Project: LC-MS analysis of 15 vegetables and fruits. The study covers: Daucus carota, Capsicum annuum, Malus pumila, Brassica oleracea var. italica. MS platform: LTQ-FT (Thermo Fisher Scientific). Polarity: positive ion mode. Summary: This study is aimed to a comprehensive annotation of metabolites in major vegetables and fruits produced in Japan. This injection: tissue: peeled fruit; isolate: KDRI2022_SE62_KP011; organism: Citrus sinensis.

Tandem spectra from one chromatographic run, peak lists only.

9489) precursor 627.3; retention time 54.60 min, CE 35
610.2;100
609.1;21
592.2;26
591.4;6
583.7;9
565.9;13
564.9;6
484.1;35
483.1;21
447.8;4
394.1;21
393.1;25
376.2;68
375.0;80
357.9;5
357.1;7
332.0;6
331.1;8
291.0;8
236.2;40
235.1;55
231.0;8
218.2;4
213.0;4

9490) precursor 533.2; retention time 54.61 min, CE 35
523.9;6
515.5;8
514.8;10
489.3;100
488.6;9
447.1;7
442.2;5
285.2;4

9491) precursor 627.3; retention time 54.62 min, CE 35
611.2;100
610.3;16
609.3;12
593.2;24
585.6;8
585.0;22
583.3;6
575.3;7
569.4;6
567.7;5
538.9;6
485.3;33
483.1;15
478.0;6
469.3;5
467.7;5
467.0;12
449.5;7
448.8;9
394.1;17
392.9;13
377.1;36
376.1;41
375.0;47
358.9;9
357.9;5
339.2;17
333.1;9
331.0;5
237.2;11
236.3;29
235.3;51
231.1;9
217.2;9
212.8;9
201.0;9

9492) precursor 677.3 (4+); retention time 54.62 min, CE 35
925.7;15
662.9;57
659.4;61
658.4;100
645.3;18
641.4;16
634.0;23
631.2;64
626.2;28
625.5;55
615.4;11
614.4;13
590.0;13
588.2;31
586.6;43
579.0;29
575.9;14
555.5;14
548.2;15
533.2;29
515.3;42
489.4;19
459.4;16
443.6;23
429.3;24
428.4;63
415.5;16
411.4;100
410.2;83
385.4;46
370.3;19
369.6;17
363.5;14
338.4;27
302.9;14
265.1;37

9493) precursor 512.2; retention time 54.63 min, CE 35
496.9;8
496.1;40
495.4;100
494.2;4
489.3;7
483.7;11
478.0;7
477.1;15
473.4;4
469.2;26
468.5;4
467.9;8
455.2;5
453.1;10
451.4;7
439.4;19
425.3;6
415.2;5
400.8;5
397.8;13
394.0;33
393.0;16
383.2;5
381.3;17
376.0;33
355.3;5
351.1;44
334.0;17
332.8;10
325.2;10
323.2;7
297.4;8
287.3;9
267.2;9
180.9;5
177.2;9

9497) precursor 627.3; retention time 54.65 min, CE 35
612.4;21
611.3;100
610.4;11
593.2;17
591.2;7
585.5;7
584.4;8
583.3;10
548.0;11
530.3;9
523.1;14
485.2;29
483.7;9
474.1;27
467.3;14
465.3;6
411.0;8
407.2;6
395.1;19
394.1;7
393.1;15
377.1;45
376.1;48
375.2;40
357.2;7
338.9;6
327.2;7
287.3;6
286.3;11
237.1;15
236.2;30
235.2;50
231.9;6
219.1;8
201.0;7
190.9;5

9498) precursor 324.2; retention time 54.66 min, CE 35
268.1;100

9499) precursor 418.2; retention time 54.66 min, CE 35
409.6;8
408.7;8
404.2;29
401.4;9
400.5;100
399.5;36
397.1;7
386.8;8
385.9;6
383.2;21
382.0;7
372.9;13
372.2;10
369.1;26
365.1;10
357.3;6
355.1;58
351.1;4
348.4;7
341.1;5
337.1;12
321.3;5
297.0;38
284.1;43
277.3;6
269.2;10
264.0;7
255.2;4
247.9;5
211.0;4
193.2;7
169.2;10
152.9;7
151.9;24
150.9;6
135.0;86

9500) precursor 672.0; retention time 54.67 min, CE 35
658.5;7
654.6;23
653.3;75
652.2;8
651.2;36
644.3;4
636.2;11
628.3;21
627.3;100
625.0;6
612.4;7
611.6;6
610.6;13
609.2;8
598.3;8
568.6;8
551.1;11
539.2;7
510.4;5
509.7;5
509.0;5
479.5;6
468.2;8
433.2;63
415.9;5
393.3;5
389.1;20
375.2;6
344.9;8
338.3;6
309.2;4

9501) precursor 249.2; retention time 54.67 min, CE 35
231.0;32
203.1;9
193.0;5
175.0;10
173.0;100
116.8;10
115.0;24
114.4;7
100.9;6

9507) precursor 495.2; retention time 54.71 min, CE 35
477.2;28
473.3;7
451.4;10
450.8;4
437.2;13
435.4;13
414.9;5
407.5;8
393.1;7
391.2;100
375.1;10
333.3;10
299.1;32
297.3;4

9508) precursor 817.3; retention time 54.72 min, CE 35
799.4;30
798.8;16
788.7;5
781.1;37
779.2;38
773.2;23
770.7;11
745.8;100
739.5;16
729.0;42
721.1;46
719.0;16
703.2;17
697.6;81
691.8;15
672.4;5
667.3;10
655.4;19
637.3;42
631.8;35
550.8;21
515.2;17
491.2;15
437.5;15
423.6;7
397.5;8
369.2;10
354.6;11
279.0;26

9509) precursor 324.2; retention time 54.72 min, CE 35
268.1;100

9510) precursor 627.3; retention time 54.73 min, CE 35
617.7;6
611.1;100
597.2;4
593.9;9
592.9;22
585.4;8
569.0;22
567.2;24
549.1;4
541.6;8
511.9;6
492.3;5
485.2;16
480.3;4
479.0;8
476.5;5
467.1;20
441.3;12
412.3;5
394.0;12
392.9;6
377.0;33
376.1;41
375.2;23
359.3;4
349.1;5
339.8;5
338.4;6
323.4;6
237.1;15
236.2;11
235.0;21
216.2;7

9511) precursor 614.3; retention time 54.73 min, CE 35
614.1;6
597.1;15
596.3;100
570.6;10
561.0;5
556.4;5
554.3;17
552.3;12
548.3;6
541.4;5
540.6;10
532.6;8
523.8;8
516.0;11
499.5;24
483.3;6
471.2;7
466.6;8
464.4;5
455.1;10
452.2;22
450.1;10
438.4;9
429.0;5
427.9;9
426.5;16
407.3;7
392.0;11
364.3;9
350.7;6
305.4;5
300.2;5
294.3;9
238.9;8
232.0;5
199.2;9

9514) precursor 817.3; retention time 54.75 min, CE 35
798.5;100
789.4;34
788.4;48
780.7;13
773.4;33
756.5;13
754.5;23
753.0;17
751.6;15
707.1;12
667.4;10
666.2;13
655.2;19
654.3;45
641.4;17
631.7;94
630.0;79
625.0;52
623.2;38
605.0;13
598.5;17
551.5;21
535.2;25
530.2;25
529.4;47
520.5;16
511.0;36
468.4;22
455.2;13
434.3;18
405.1;14
398.2;28
343.9;17
326.1;12
283.1;19
269.1;13

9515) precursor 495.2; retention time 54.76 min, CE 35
477.1;17
451.1;9
433.4;5
407.2;6
391.2;100
374.7;13
333.1;10
299.1;18

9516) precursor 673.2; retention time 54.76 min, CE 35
655.9;9
655.2;100
654.4;98
643.5;7
629.5;67
628.4;69
627.6;16
625.4;14
614.6;8
613.9;18
613.0;28
611.4;15
609.7;12
607.0;9
593.3;17
588.8;7
582.4;7
571.1;16
569.4;9
568.4;9
537.4;30
526.9;14
511.3;45
510.4;12
474.1;11
469.6;8
457.4;17
453.3;14
433.0;9
429.2;9
415.3;9
395.3;16
371.2;7
366.2;9
353.2;10
271.0;9

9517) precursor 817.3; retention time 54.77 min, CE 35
801.3;34
800.1;100
799.2;86
774.5;13
773.8;59
772.8;10
757.3;23
752.4;18
747.6;42
744.2;26
739.8;19
736.6;49
728.9;61
704.6;8
686.5;7
684.6;26
672.1;7
671.0;13
654.3;24
625.7;9
620.3;13
615.5;13
601.9;10
595.4;11
556.4;30
536.1;35
511.9;23
463.3;10
417.2;22
408.0;12
375.5;11
373.3;10
357.1;7
330.5;29
303.4;8
301.1;9

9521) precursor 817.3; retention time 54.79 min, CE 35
817.6;17
808.2;47
799.3;100
798.4;89
795.0;60
785.3;50
773.5;26
770.8;46
765.5;33
762.7;34
750.6;26
745.2;56
730.3;28
720.8;26
703.0;22
697.5;20
686.9;20
685.1;33
683.4;40
644.6;28
636.9;32
631.5;31
622.6;19
583.5;25
568.3;77
555.2;19
547.0;19
533.0;29
516.7;29
485.3;29
479.5;42
433.3;17
397.5;28
353.2;21
301.3;26
287.2;18

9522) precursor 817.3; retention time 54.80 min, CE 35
808.6;18
801.9;5
800.2;36
799.3;100
782.0;5
779.9;14
757.4;13
755.4;6
716.4;10
711.7;12
696.1;16
684.2;5
663.1;5
655.8;13
653.9;8
632.7;12
629.3;25
626.2;14
599.8;16
583.1;5
568.8;6
545.1;9
508.3;6
497.3;8
445.2;8
425.3;5
390.6;6
355.2;5
353.3;10
329.5;15
321.5;5
301.3;21

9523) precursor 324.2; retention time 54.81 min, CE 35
268.2;100

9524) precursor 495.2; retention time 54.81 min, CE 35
477.6;11
476.8;8
450.0;4
435.4;5
391.4;100
375.1;7
333.2;18
299.0;5

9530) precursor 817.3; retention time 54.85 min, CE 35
800.3;100
799.6;47
782.6;46
782.0;13
773.5;15
767.1;56
758.7;18
737.6;11
729.3;32
696.1;22
677.5;29
655.7;26
647.1;14
638.5;32
632.7;38
625.0;18
612.8;28
591.5;8
533.6;45
519.2;8
425.3;15
420.2;28
395.2;69
389.5;24
363.1;7
339.1;14
315.3;5

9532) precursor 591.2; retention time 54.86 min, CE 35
573.2;15
569.2;13
556.6;4
555.3;21
554.6;8
547.3;4
545.1;8
536.2;6
505.1;8
503.8;7
501.7;9
487.2;6
484.5;5
469.0;4
445.1;4
432.4;7
410.9;5
409.4;7
369.1;76
360.9;10
351.2;6
347.1;13
329.6;10
320.9;4
311.3;5
309.3;18
307.2;5
270.1;4
265.5;4
221.3;4
207.0;100
176.9;25
174.9;7

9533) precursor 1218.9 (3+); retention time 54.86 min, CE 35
1696.7;47
1656.0;6
1650.0;23
1639.7;18
1455.4;15
1427.6;4
1358.0;6
1340.4;15
1300.4;46
1291.7;38
1241.4;14
1236.7;15
1209.6;38
1183.1;26
1157.9;19
1100.4;100
1094.8;21
1055.5;6
1046.4;15
1000.1;19
981.5;10
904.1;14
902.2;44
843.5;21
822.3;7
800.4;12
771.1;25
721.3;19
622.9;22

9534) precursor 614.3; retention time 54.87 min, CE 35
596.3;67
595.6;60
578.2;35
571.3;41
568.6;24
567.9;40
556.3;19
554.2;16
553.5;40
551.7;41
538.5;15
528.9;27
524.6;17
523.5;100
509.3;25
485.1;13
476.8;15
475.4;15
468.1;34
467.2;27
457.4;15
450.2;23
418.2;24
403.2;14
402.5;26
394.1;30
384.0;15
377.6;13
375.3;18
371.3;38
353.0;26
348.3;16
307.2;17
304.3;21
268.1;19
220.8;15

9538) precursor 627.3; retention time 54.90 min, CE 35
609.2;87
591.0;30
585.9;6
583.4;11
582.7;16
567.0;7
565.2;7
525.4;7
513.0;7
497.0;4
483.4;18
447.3;5
429.2;16
423.4;4
393.0;75
375.1;100
360.4;5
339.2;6
313.5;5
303.2;6
291.1;12
235.1;46
231.1;5
217.1;20
188.1;4

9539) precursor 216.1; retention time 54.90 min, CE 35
198.0;100
125.9;33

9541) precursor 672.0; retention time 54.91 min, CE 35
655.5;6
654.8;7
654.2;47
653.3;85
650.7;5
636.5;5
635.1;7
628.4;15
627.4;100
625.8;4
617.7;4
613.2;10
610.7;4
609.5;9
597.4;6
582.9;7
581.6;22
573.3;13
567.5;7
527.4;6
510.3;10
509.0;4
474.3;6
344.3;4
326.3;8
309.4;4
305.0;5
279.2;8

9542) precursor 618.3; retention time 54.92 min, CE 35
600.2;5
558.4;53
499.3;100
481.3;8
413.2;4

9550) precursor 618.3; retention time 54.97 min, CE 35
558.4;49
499.3;100
481.3;7

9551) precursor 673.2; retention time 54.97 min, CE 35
664.3;20
655.2;71
654.5;61
653.8;22
641.3;12
632.1;12
629.5;63
628.5;100
626.6;11
615.8;14
614.9;10
613.4;11
612.5;15
611.4;10
610.5;29
590.3;18
499.1;11
464.5;13
456.5;9
452.3;16
449.3;9
447.6;13
439.5;22
424.2;11
417.2;20
409.2;25
389.2;10
388.3;14
361.0;16
357.5;12
352.5;11
337.3;12
327.4;14
271.2;20
234.4;14
233.0;10

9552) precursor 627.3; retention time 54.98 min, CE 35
610.4;6
609.2;75
605.4;6
604.0;10
591.0;23
585.3;6
583.4;57
572.9;7
570.4;6
560.3;9
530.6;4
525.1;5
507.4;5
483.3;27
481.4;13
447.2;6
446.4;5
434.9;4
429.2;17
421.2;6
417.1;8
410.7;5
393.0;100
375.2;91
374.6;11
360.3;11
359.2;14
291.0;13
235.2;22
231.1;8
217.2;69

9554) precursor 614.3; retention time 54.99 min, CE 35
614.3;9
598.8;15
596.7;100
595.8;79
591.8;19
578.1;31
572.5;9
570.5;26
569.7;5
557.1;21
553.5;8
552.3;8
542.1;10
525.2;6
523.3;10
510.7;14
503.4;11
500.9;5
477.3;40
460.4;10
452.5;9
449.2;12
445.3;34
442.3;6
429.2;6
412.5;8
399.4;7
378.3;7
371.2;5
367.0;10
349.4;5
303.3;6
285.9;7
241.9;13
213.4;6
198.1;13

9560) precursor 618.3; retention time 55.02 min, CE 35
558.3;42
499.3;100
481.3;8

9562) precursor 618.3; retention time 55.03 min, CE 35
601.1;4
559.4;60
558.4;39
500.3;100
499.2;91
482.3;10
481.3;5

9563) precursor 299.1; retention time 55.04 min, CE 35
281.2;6
256.9;100
213.0;6
202.9;56
201.0;4
187.0;7
178.0;9
176.1;9
174.9;6
160.9;19

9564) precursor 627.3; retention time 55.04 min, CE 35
609.1;52
607.1;5
603.9;11
591.2;23
584.0;6
583.2;41
581.8;7
565.3;11
553.4;6
541.5;5
523.1;9
512.7;5
487.7;6
483.1;17
479.0;7
465.0;6
429.2;4
423.1;4
393.0;95
375.0;100
357.0;5
339.1;8
235.1;48
217.1;42

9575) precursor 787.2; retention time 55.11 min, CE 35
769.0;100
743.5;66
729.3;6
727.2;28
691.6;16
675.6;9
667.1;14
666.3;27
665.5;9
654.7;21
640.7;36
607.4;21
599.6;4
568.2;51
521.0;19
505.0;24
493.1;9
469.2;8
464.9;9
463.5;10
445.2;6
439.3;13
430.2;10
381.2;6
355.5;7
350.3;57
303.1;9
287.2;18
227.2;10
